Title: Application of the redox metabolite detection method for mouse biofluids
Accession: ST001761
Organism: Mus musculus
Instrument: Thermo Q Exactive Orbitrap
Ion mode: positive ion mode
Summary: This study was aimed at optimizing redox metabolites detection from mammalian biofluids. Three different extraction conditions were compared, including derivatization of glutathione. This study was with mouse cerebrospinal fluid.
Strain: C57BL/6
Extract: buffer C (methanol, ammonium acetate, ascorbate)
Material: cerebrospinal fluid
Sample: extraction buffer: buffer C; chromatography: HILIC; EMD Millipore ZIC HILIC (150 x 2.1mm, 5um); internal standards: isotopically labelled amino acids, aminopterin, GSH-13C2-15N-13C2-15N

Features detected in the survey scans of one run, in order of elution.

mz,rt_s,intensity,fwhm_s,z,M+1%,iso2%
213.087,653,3.7e4,17,-,-,-
204.087,653,3.4e4,35,-,-,-
126.055,653,3.4e4,42,-,-,-
291.082,653,3.3e4,17,-,-,-
416.373,653,3.3e4,88,-,-,-
295.113,653,3.3e4,17,-,-,-
319.077,653,2.7e4,24,-,-,-
166.097,653,2.6e4,44,-,-,-
150.112,653,2.5e4,15,-,-,-
458.035,653,2.5e4,11,-,-,-
210.196,653,2.4e4,17,-,-,-
203.183,653,2.3e4,22,-,-,-
127.112,653,2.1e4,9,-,-,-
356.058,653,2.1e4,11,-,-,-
154.086,653,1.8e4,9,-,-,-
268.966,655,1.0e5,44,-,-,-
706.983,655,9.9e4,37,-,-,-
469.000,655,9.4e4,20,-,-,-
321.092,655,8.9e4,26,-,-,-
447.018,655,8.7e4,13,-,-,-
257.044,655,5.8e4,46,-,-,-
685.001,655,5.7e4,28,-,-,-
442.063,655,5.7e4,15,-,-,-
241.067,655,5.3e4,35,-,-,-
294.081,655,4.0e4,31,-,-,-
462.004,655,3.7e4,20,-,-,-
489.084,655,3.6e4,24,-,-,-
462.991,655,3.6e4,11,-,-,-
317.061,655,3.5e4,9,-,-,-
502.971,655,3.3e4,22,-,-,-
611.050,655,3.2e4,20,-,-,-
409.183,655,3.2e4,44,-,-,-
297.039,655,3.1e4,26,-,-,-
692.990,655,3.0e4,15,-,-,-
320.108,655,2.9e4,33,-,-,-
439.019,655,2.9e4,20,-,-,-
438.378,655,2.7e4,22,-,-,-
441.008,655,2.7e4,11,-,-,-
173.154,655,2.5e4,9,-,-,-
415.211,655,2.5e4,48,-,-,-
186.149,655,2.5e4,28,-,-,-
313.051,655,2.4e4,20,-,-,-
535.264,655,2.4e4,17,-,-,-
185.117,655,2.2e4,11,-,-,-
254.087,657,1.1e5,17,-,-,-
403.038,657,8.5e4,20,-,-,-
200.040,657,7.6e4,26,-,-,-
712.999,657,5.0e4,39,-,-,-
389.017,657,4.9e4,33,-,-,-
405.054,657,4.8e4,17,-,-,-
613.065,657,4.5e4,13,-,-,-
295.050,657,4.2e4,22,-,-,-
101.071,657,3.8e4,61,-,-,-
334.076,657,3.8e4,15,-,-,-
292.113,657,3.3e4,33,-,-,-
237.169,657,3.1e4,9,-,-,-
102.091,657,3.0e4,74,-,-,-
322.295,657,2.9e4,13,-,-,-
240.142,657,2.8e4,11,-,-,-
129.066,657,2.7e4,15,-,-,-
574.955,657,2.5e4,22,-,-,-
244.190,657,2.3e4,20,-,-,-
184.181,657,2.2e4,26,-,-,-
362.211,657,2.2e4,26,-,-,-
444.331,657,2.1e4,11,-,-,-
335.071,660,1.0e5,17,-,-,-
619.084,660,1.0e5,17,-,-,-
484.000,660,6.1e4,44,-,-,-
149.071,660,4.4e4,15,-,-,-
380.241,660,4.2e4,63,-,-,-
576.410,660,4.0e4,44,-,-,-
532.384,660,3.9e4,22,-,-,-
488.357,660,3.1e4,52,-,-,-
149.060,660,2.9e4,13,-,-,-
116.053,660,2.8e4,35,-,-,-
336.104,660,2.7e4,20,-,-,-
357.054,660,2.6e4,11,-,-,-
253.045,660,2.6e4,9,-,-,-
121.040,660,2.5e4,24,-,-,-
685.201,660,2.4e4,13,-,-,-
412.155,660,2.3e4,11,-,-,-
226.097,660,2.0e4,11,-,-,-
484.130,660,1.8e4,11,-,-,-
330.029,662,5.6e4,39,-,-,-
237.196,662,3.3e4,22,-,-,-
157.122,662,2.8e4,33,-,-,-
150.112,662,2.7e4,13,-,-,-
214.180,662,2.6e4,37,-,-,-
223.063,662,1.9e4,15,-,-,-
303.081,664,4.9e4,31,-,-,-
352.055,664,3.5e4,33,-,-,-
200.164,664,2.9e4,9,-,-,-
363.066,664,2.8e4,13,-,-,-
367.035,664,2.5e4,13,-,-,-
142.086,664,2.4e4,11,-,-,-
490.124,666,1.0e5,17,-,-,-
155.081,666,4.1e4,37,-,-,-
139.075,666,3.0e4,90,-,-,-
148.025,666,2.7e4,31,-,-,-
573.491,666,2.4e4,9,-,-,-
